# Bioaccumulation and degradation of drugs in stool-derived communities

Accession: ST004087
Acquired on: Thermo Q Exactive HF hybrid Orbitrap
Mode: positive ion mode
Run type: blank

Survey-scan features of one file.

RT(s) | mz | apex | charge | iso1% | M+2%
159 | 244.140 | 5.7e4 | - | - | -
159 | 196.154 | 5.5e4 | - | - | -
159 | 146.081 | 2.1e5 | - | - | -
159 | 239.106 | 8.6e4 | - | - | -
159 | 272.939 | 7.9e4 | - | - | -
159 | 223.996 | 5.7e4 | - | - | -
159 | 205.025 | 5.0e4 | - | - | -
159 | 151.087 | 4.7e4 | - | - | -
159 | 140.107 | 3.7e4 | - | - | -
159 | 334.939 | 3.5e4 | - | - | -
159 | 188.107 | 3.1e4 | - | - | -
159 | 169.122 | 3.1e4 | - | - | -
160 | 192.999 | 4.8e5 | - | - | -
160 | 256.007 | 3.8e5 | - | - | -
160 | 234.025 | 3.1e5 | - | - | -
160 | 329.029 | 3.0e5 | - | - | -
160 | 263.042 | 2.2e5 | - | - | -
160 | 330.119 | 2.1e5 | - | - | -
160 | 375.090 | 2.0e5 | - | - | -
160 | 307.979 | 1.7e5 | - | - | -
160 | 241.060 | 1.6e5 | - | - | -
160 | 92.068 | 1.2e5 | - | - | -
160 | 94.071 | 1.0e5 | - | - | -
160 | 306.039 | 1.0e5 | - | - | -
160 | 269.161 | 1.0e5 | - | - | -
160 | 384.347 | 9.8e4 | - | - | -
160 | 245.978 | 9.7e4 | - | - | -
160 | 406.972 | 9.5e4 | - | - | -
160 | 236.026 | 8.9e4 | - | - | -
160 | 273.013 | 8.6e4 | - | - | -
160 | 453.033 | 8.3e4 | - | - | -
160 | 537.536 | 7.5e4 | - | - | -
160 | 280.086 | 7.3e4 | - | - | -
160 | 212.985 | 7.1e4 | - | - | -
160 | 213.983 | 6.7e4 | - | - | -
160 | 194.999 | 6.3e4 | - | - | -
160 | 284.057 | 6.2e4 | - | - | -
160 | 384.990 | 6.0e4 | - | - | -
160 | 196.183 | 5.8e4 | - | - | -
160 | 373.919 | 5.7e4 | - | - | -
160 | 255.984 | 5.4e4 | - | - | -
160 | 323.972 | 5.3e4 | - | - | -
160 | 139.963 | 5.3e4 | - | - | -
160 | 565.567 | 5.2e4 | - | - | -
160 | 145.122 | 4.7e4 | - | - | -
160 | 104.073 | 4.5e4 | - | - | -
160 | 206.949 | 4.4e4 | - | - | -
160 | 249.206 | 4.1e4 | - | - | -
160 | 183.113 | 3.9e4 | - | - | -
160 | 81.045 | 3.7e4 | - | - | -
160 | 131.082 | 2.7e4 | - | - | -
160 | 147.113 | 3.0e5 | - | - | -
160 | 239.060 | 2.3e5 | - | - | -
160 | 244.970 | 1.9e5 | - | - | -
160 | 204.952 | 1.5e5 | - | - | -
160 | 261.042 | 1.5e5 | - | - | -
160 | 285.997 | 1.3e5 | - | - | -
160 | 229.046 | 1.2e5 | - | - | -
160 | 251.086 | 1.2e5 | - | - | -
160 | 381.001 | 1.0e5 | - | - | -
160 | 266.952 | 9.9e4 | - | - | -
160 | 319.000 | 9.5e4 | - | - | -
160 | 285.065 | 9.2e4 | - | - | -
160 | 431.051 | 9.0e4 | - | - | -
160 | 443.077 | 8.4e4 | - | - | -
160 | 174.087 | 5.2e4 | - | - | -
160 | 139.050 | 4.9e4 | - | - | -
160 | 341.924 | 4.7e4 | - | - | -
160 | 245.129 | 4.6e4 | - | - | -
160 | 223.097 | 4.4e4 | - | - | -
160 | 158.097 | 4.2e4 | - | - | -
161 | 196.161 | 1.3e5 | - | - | -
161 | 196.220 | 7.4e4 | - | - | -
161 | 235.119 | 6.5e4 | - | - | -
161 | 346.019 | 5.6e4 | - | - | -
161 | 231.971 | 5.3e4 | - | - | -
161 | 385.351 | 4.7e4 | - | - | -
161 | 153.066 | 4.7e4 | - | - | -
161 | 330.170 | 4.7e4 | - | - | -
161 | 92.071 | 4.4e4 | - | - | -
161 | 150.027 | 4.1e4 | - | - | -
161 | 112.087 | 3.9e4 | - | - | -
161 | 282.968 | 1.8e5 | - | - | -
161 | 333.950 | 1.0e5 | - | - | -
161 | 216.981 | 7.9e4 | - | - | -
161 | 97.065 | 4.7e4 | - | - | -
161 | 163.171 | 4.2e4 | - | - | -
161 | 167.107 | 3.7e4 | - | - | -
161 | 168.139 | 3.6e4 | - | - | -
161 | 116.082 | 3.3e4 | - | - | -
161 | 177.055 | 3.2e4 | - | - | -
161 | 228.105 | 2.9e4 | - | - | -
161 | 196.180 | 1.2e5 | - | - | -
161 | 360.911 | 6.9e4 | - | - | -
161 | 388.342 | 5.5e4 | - | - | -
161 | 301.141 | 4.9e4 | - | - | -
161 | 253.180 | 4.6e4 | - | - | -
161 | 165.102 | 4.4e4 | - | - | -
161 | 183.102 | 4.1e4 | - | - | -
161 | 215.139 | 3.8e4 | - | - | -
161 | 172.097 | 3.6e4 | - | - | -
161 | 610.184 | 2.7e4 | - | - | -
162 | 214.101 | 2.1e5 | - | - | -
162 | 77.040 | 1.5e5 | - | - | -
162 | 129.066 | 1.2e5 | - | - | -
162 | 83.086 | 6.5e4 | - | - | -
162 | 132.131 | 6.3e4 | - | - | -
162 | 174.953 | 6.2e4 | - | - | -
162 | 197.168 | 5.7e4 | - | - | -
162 | 212.103 | 5.4e4 | - | - | -
162 | 140.962 | 3.8e4 | - | - | -
162 | 173.129 | 3.7e4 | - | - | -
162 | 184.889 | 3.4e4 | - | - | -
162 | 142.962 | 3.1e4 | - | - | -
162 | 214.101 | 2.0e5 | - | - | -
162 | 207.124 | 2.0e5 | - | - | -
162 | 203.114 | 1.4e5 | - | - | -
162 | 214.070 | 9.2e4 | - | - | -
162 | 164.029 | 7.0e4 | - | - | -
162 | 153.102 | 4.7e4 | - | - | -
162 | 416.373 | 2.8e4 | - | - | -
163 | 209.946 | 2.6e5 | - | - | -
163 | 304.894 | 1.8e5 | 1 | 27 | -
163 | 97.969 | 9.9e4 | - | - | -
163 | 120.056 | 8.7e4 | - | - | -
163 | 196.120 | 8.1e4 | - | - | -
163 | 372.882 | 6.7e4 | - | - | -
163 | 196.156 | 6.3e4 | - | - | -
163 | 314.850 | 6.3e4 | - | - | -
163 | 157.170 | 5.8e4 | - | - | -
163 | 147.169 | 3.8e4 | - | - | -
163 | 328.012 | 3.7e4 | - | - | -
163 | 176.066 | 3.1e4 | - | - | -
163 | 332.893 | 2.9e4 | - | - | -
163 | 164.071 | 2.9e4 | - | - | -
163 | 163.121 | 2.7e4 | - | - | -
163 | 160.097 | 2.6e4 | - | - | -
163 | 355.876 | 1.1e5 | - | - | -
163 | 418.786 | 4.6e4 | - | - | -
163 | 95.086 | 4.2e4 | - | - | -
163 | 181.097 | 3.1e4 | - | - | -
163 | 315.150 | 2.6e4 | - | - | -
163 | 240.903 | 2.4e4 | - | - | -
163 | 156.093 | 4.8e5 | - | - | -
163 | 104.159 | 1.9e5 | - | - | -
163 | 226.952 | 1.1e5 | - | - | -
163 | 168.920 | 6.0e4 | - | - | -
163 | 199.169 | 4.5e4 | - | - | -
163 | 196.942 | 3.0e4 | - | - | -
163 | 213.209 | 2.8e4 | - | - | -
163 | 294.227 | 2.7e4 | - | - | -
164 | 159.969 | 2.0e5 | - | - | -
164 | 233.229 | 1.3e5 | - | - | -
164 | 328.915 | 1.2e5 | - | - | -
164 | 236.907 | 9.0e4 | - | - | -
164 | 287.889 | 6.8e4 | - | - | -
164 | 368.885 | 5.7e4 | - | - | -
164 | 120.003 | 5.3e4 | - | - | -
164 | 143.959 | 5.0e4 | - | - | -
164 | 196.218 | 4.8e4 | - | - | -
164 | 251.128 | 4.5e4 | - | - | -
164 | 304.248 | 4.4e4 | - | - | -
164 | 314.941 | 4.0e4 | - | - | -
164 | 236.957 | 3.8e4 | - | - | -
164 | 98.097 | 3.7e4 | - | - | -
164 | 213.123 | 3.1e4 | - | - | -
164 | 177.112 | 2.5e4 | - | - | -
164 | 138.995 | 1.9e5 | - | - | -
164 | 199.975 | 1.1e5 | - | - | -
164 | 201.991 | 7.1e4 | - | - | -
164 | 140.996 | 7.1e4 | - | - | -
164 | 171.076 | 4.9e4 | - | - | -
164 | 306.895 | 4.9e4 | - | - | -
164 | 242.873 | 4.1e4 | - | - | -
164 | 180.087 | 4.0e4 | - | - | -
164 | 198.237 | 3.9e4 | - | - | -
164 | 396.880 | 3.5e4 | - | - | -
164 | 197.946 | 3.3e4 | - | - | -
165 | 98.985 | 6.9e4 | - | - | -
165 | 238.907 | 6.0e4 | - | - | -
165 | 200.996 | 5.4e4 | - | - | -
165 | 251.889 | 4.8e4 | - | - | -
165 | 228.069 | 4.7e4 | - | - | -
165 | 221.138 | 4.6e4 | - | - | -
165 | 213.160 | 4.4e4 | - | - | -
165 | 230.113 | 3.1e4 | - | - | -
165 | 151.035 | 2.8e4 | - | - | -
165 | 90.977 | 3.0e5 | - | - | -
165 | 234.957 | 1.8e5 | - | - | -
165 | 172.956 | 1.7e5 | - | - | -
165 | 261.917 | 1.3e5 | - | - | -
165 | 214.029 | 1.1e5 | - | - | -
165 | 214.144 | 9.9e4 | - | - | -
165 | 328.892 | 7.1e4 | - | - | -
165 | 345.897 | 6.8e4 | - | - | -
165 | 283.876 | 6.0e4 | - | - | -
165 | 282.911 | 4.0e4 | - | - | -
165 | 109.101 | 3.9e4 | - | - | -
165 | 171.138 | 3.4e4 | - | - | -
165 | 395.846 | 3.3e4 | - | - | -
165 | 188.107 | 3.0e4 | - | - | -
165 | 145.097 | 3.0e4 | - | - | -
165 | 166.053 | 6.4e4 | - | - | -
165 | 226.012 | 3.9e4 | - | - | -
165 | 128.951 | 3.8e4 | - | - | -
165 | 156.150 | 3.4e4 | - | - | -
165 | 171.113 | 2.9e4 | - | - | -
165 | 212.165 | 2.7e4 | - | - | -
166 | 252.144 | 7.9e4 | - | - | -
166 | 193.930 | 6.9e4 | - | - | -
166 | 310.860 | 5.1e4 | - | - | -
166 | 294.866 | 5.0e4 | - | - | -
166 | 287.980 | 4.8e4 | - | - | -
166 | 330.916 | 4.3e4 | - | - | -
166 | 165.113 | 4.2e4 | - | - | -
166 | 215.118 | 4.0e4 | - | - | -
166 | 140.071 | 3.9e4 | - | - | -
166 | 680.482 | 3.5e4 | - | - | -
166 | 310.222 | 3.3e4 | - | - | -
166 | 223.097 | 3.0e4 | - | - | -
166 | 218.067 | 1.2e5 | - | - | -
166 | 132.108 | 9.6e4 | - | - | -
166 | 220.891 | 4.8e4 | - | - | -
166 | 132.093 | 4.8e4 | - | - | -
166 | 262.907 | 4.2e4 | - | - | -
166 | 194.081 | 4.2e4 | - | - | -
166 | 206.067 | 3.8e4 | - | - | -
167 | 173.097 | 1.5e5 | - | - | -
167 | 348.071 | 1.0e5 | - | - | -
167 | 140.997 | 3.2e4 | - | - | -
167 | 196.086 | 4.2e5 | - | - | -
167 | 225.169 | 1.5e5 | - | - | -
167 | 196.072 | 1.3e5 | - | - | -
167 | 349.945 | 6.3e4 | - | - | -
167 | 177.025 | 4.8e4 | - | - | -
167 | 150.014 | 4.8e4 | - | - | -
168 | 174.090 | 8.9e5 | - | - | -
168 | 208.994 | 4.3e5 | - | - | -
168 | 151.102 | 4.2e5 | - | - | -
168 | 280.092 | 3.6e5 | - | - | -
168 | 230.976 | 3.2e5 | - | - | -
168 | 106.050 | 3.2e5 | - | - | -
168 | 134.075 | 2.8e5 | - | - | -
168 | 204.015 | 2.0e5 | - | - | -
168 | 260.965 | 1.9e5 | - | - | -
168 | 89.076 | 1.7e5 | - | - | -
168 | 283.076 | 1.7e5 | - | - | -
168 | 88.069 | 1.3e5 | - | - | -
168 | 252.958 | 1.0e5 | - | - | -
168 | 198.124 | 8.2e4 | - | - | -
168 | 250.020 | 7.1e4 | - | - | -
168 | 192.087 | 7.0e4 | - | - | -
168 | 220.947 | 6.6e4 | - | - | -
168 | 210.994 | 6.3e4 | - | - | -
168 | 139.050 | 5.1e4 | - | - | -
168 | 271.979 | 5.0e4 | - | - | -
168 | 293.961 | 5.0e4 | - | - | -
168 | 146.060 | 4.8e4 | - | - | -
168 | 361.019 | 4.7e4 | - | - | -
168 | 322.187 | 4.2e4 | - | - | -
168 | 60.045 | 8.2e5 | - | - | -
168 | 271.050 | 7.8e5 | - | - | -
168 | 108.063 | 6.6e5 | - | - | -
168 | 293.031 | 5.2e5 | - | - | -
168 | 155.043 | 2.5e5 | - | - | -
168 | 282.947 | 1.9e5 | - | - | -
168 | 86.080 | 1.8e5 | - | - | -
168 | 270.042 | 1.5e5 | - | - | -
168 | 244.129 | 1.5e5 | - | - | -
168 | 310.041 | 1.1e5 | - | - | -
168 | 198.169 | 1.1e5 | - | - | -
168 | 273.050 | 9.8e4 | - | - | -
168 | 192.024 | 9.8e4 | - | - | -
168 | 332.024 | 8.6e4 | - | - | -
168 | 269.161 | 8.4e4 | - | - | -
168 | 323.974 | 8.3e4 | - | - | -
168 | 104.107 | 8.3e4 | - | - | -
168 | 246.156 | 8.1e4 | - | - | -
168 | 157.080 | 7.5e4 | - | - | -
168 | 129.139 | 6.1e4 | - | - | -
168 | 366.214 | 5.8e4 | - | - | -
168 | 301.991 | 5.0e4 | - | - | -
168 | 261.110 | 4.1e4 | - | - | -
168 | 142.997 | 3.8e4 | - | - | -
168 | 87.064 | 8.0e5 | - | - | -
168 | 130.050 | 5.2e5 | 1 | 15 | -
168 | 260.197 | 3.0e5 | - | - | -
168 | 288.203 | 2.7e5 | - | - | -
168 | 397.219 | 1.4e5 | - | - | -
168 | 229.130 | 1.3e5 | - | - | -
168 | 284.172 | 1.1e5 | - | - | -
168 | 294.181 | 9.3e4 | - | - | -
168 | 182.092 | 6.5e4 | - | - | -
168 | 137.071 | 6.1e4 | - | - | -
168 | 337.172 | 5.3e4 | - | - | -
168 | 327.078 | 4.0e4 | - | - | -
168 | 123.092 | 3.6e4 | - | - | -
168 | 141.003 | 3.6e4 | - | - | -
169 | 173.061 | 4.6e5 | - | - | -
169 | 313.060 | 4.2e5 | - | - | -
169 | 335.042 | 3.0e5 | - | - | -
169 | 132.063 | 1.8e5 | - | - | -
169 | 235.154 | 6.3e4 | - | - | -
169 | 157.061 | 5.1e4 | - | - | -
169 | 104.053 | 4.9e4 | - | - | -
169 | 115.076 | 4.9e4 | - | - | -
169 | 119.084 | 4.1e4 | - | - | -
169 | 155.107 | 3.8e4 | - | - | -
169 | 181.097 | 3.6e4 | - | - | -
169 | 150.073 | 8.8e5 | - | - | -
169 | 105.074 | 8.2e5 | - | - | -
169 | 195.043 | 7.7e5 | - | - | -
169 | 86.057 | 6.0e5 | - | - | -
169 | 355.071 | 3.0e5 | - | - | -
169 | 377.053 | 2.7e5 | - | - | -
169 | 324.958 | 1.7e5 | - | - | -
169 | 293.020 | 1.6e5 | - | - | -
169 | 251.004 | 1.6e5 | - | - | -
169 | 302.975 | 1.4e5 | - | - | -
169 | 367.097 | 1.3e5 | - | - | -
169 | 168.077 | 1.3e5 | - | - | -
169 | 189.087 | 1.3e5 | - | - | -
169 | 345.115 | 1.0e5 | - | - | -
169 | 85.051 | 9.8e4 | - | - | -
169 | 217.025 | 8.7e4 | - | - | -
169 | 399.034 | 7.3e4 | - | - | -
169 | 196.118 | 7.2e4 | - | - | -
169 | 176.103 | 6.3e4 | - | - | -
169 | 262.957 | 6.2e4 | - | - | -
169 | 230.085 | 6.2e4 | - | - | -
169 | 139.050 | 5.8e4 | - | - | -
169 | 197.167 | 5.7e4 | - | - | -
169 | 196.155 | 4.8e4 | - | - | -
169 | 345.225 | 4.4e4 | - | - | -
169 | 215.139 | 4.3e4 | - | - | -
169 | 232.114 | 3.7e4 | - | - | -
169 | 183.113 | 3.3e4 | - | - | -
170 | 183.147 | 2.3e5 | - | - | -
170 | 246.025 | 2.3e5 | - | - | -
170 | 272.986 | 1.9e5 | - | - | -
170 | 294.968 | 1.3e5 | - | - | -
170 | 315.002 | 1.2e5 | - | - | -
170 | 205.129 | 1.1e5 | - | - | -
170 | 112.112 | 5.3e4 | - | - | -
170 | 156.102 | 4.7e4 | - | - | -
170 | 216.063 | 4.1e4 | - | - | -
170 | 213.113 | 3.7e4 | - | - | -
170 | 204.123 | 3.5e4 | - | - | -
170 | 214.109 | 1.0e5 | - | - | -
170 | 132.111 | 6.0e4 | - | - | -
170 | 346.940 | 6.0e4 | - | - | -
170 | 304.249 | 4.6e4 | - | - | -
170 | 132.096 | 1.1e5 | - | - | -
170 | 147.169 | 8.1e4 | - | - | -
170 | 335.126 | 7.2e4 | - | - | -
170 | 338.342 | 5.8e4 | - | - | -
170 | 253.180 | 3.4e4 | - | - | -
171 | 86.060 | 5.2e5 | - | - | -
171 | 196.180 | 1.1e5 | - | - | -
171 | 80.948 | 5.5e4 | - | - | -
171 | 186.113 | 3.0e4 | - | - | -
171 | 87.056 | 2.9e4 | - | - | -
171 | 304.894 | 9.9e4 | - | - | -
171 | 236.907 | 5.5e4 | - | - | -
171 | 287.980 | 5.2e4 | - | - | -
171 | 277.910 | 4.8e4 | - | - | -
171 | 171.076 | 4.0e4 | - | - | -
171 | 172.097 | 3.9e4 | - | - | -
171 | 73.065 | 3.4e4 | - | - | -
172 | 61.040 | 4.1e5 | - | - | -
172 | 90.977 | 2.0e5 | - | - | -
172 | 209.946 | 1.6e5 | - | - | -
172 | 196.161 | 1.1e5 | - | - | -
172 | 365.106 | 9.8e4 | - | - | -
172 | 199.975 | 5.7e4 | - | - | -
172 | 355.876 | 5.4e4 | - | - | -
172 | 287.889 | 4.7e4 | - | - | -
172 | 186.185 | 4.5e4 | - | - | -
172 | 134.060 | 3.8e4 | - | - | -
172 | 211.062 | 3.0e4 | - | - | -
172 | 214.101 | 2.4e5 | - | - | -
172 | 77.040 | 1.7e5 | - | - | -
172 | 214.070 | 1.0e5 | - | - | -
172 | 328.915 | 8.4e4 | - | - | -
172 | 226.952 | 6.4e4 | - | - | -
172 | 310.860 | 5.3e4 | - | - | -
172 | 123.081 | 4.1e4 | - | - | -
172 | 201.991 | 4.0e4 | - | - | -
172 | 380.887 | 3.7e4 | - | - | -
172 | 206.055 | 3.3e4 | - | - | -
172 | 97.065 | 3.3e4 | - | - | -
172 | 238.907 | 2.9e4 | - | - | -
173 | 184.073 | 2.4e5 | - | - | -
173 | 214.080 | 2.3e5 | - | - | -
173 | 200.192 | 7.6e4 | - | - | -
173 | 494.812 | 6.1e4 | - | - | -
173 | 388.342 | 5.2e4 | - | - | -
173 | 362.832 | 5.1e4 | - | - | -
173 | 661.331 | 4.9e4 | - | - | -
173 | 251.889 | 4.7e4 | - | - | -
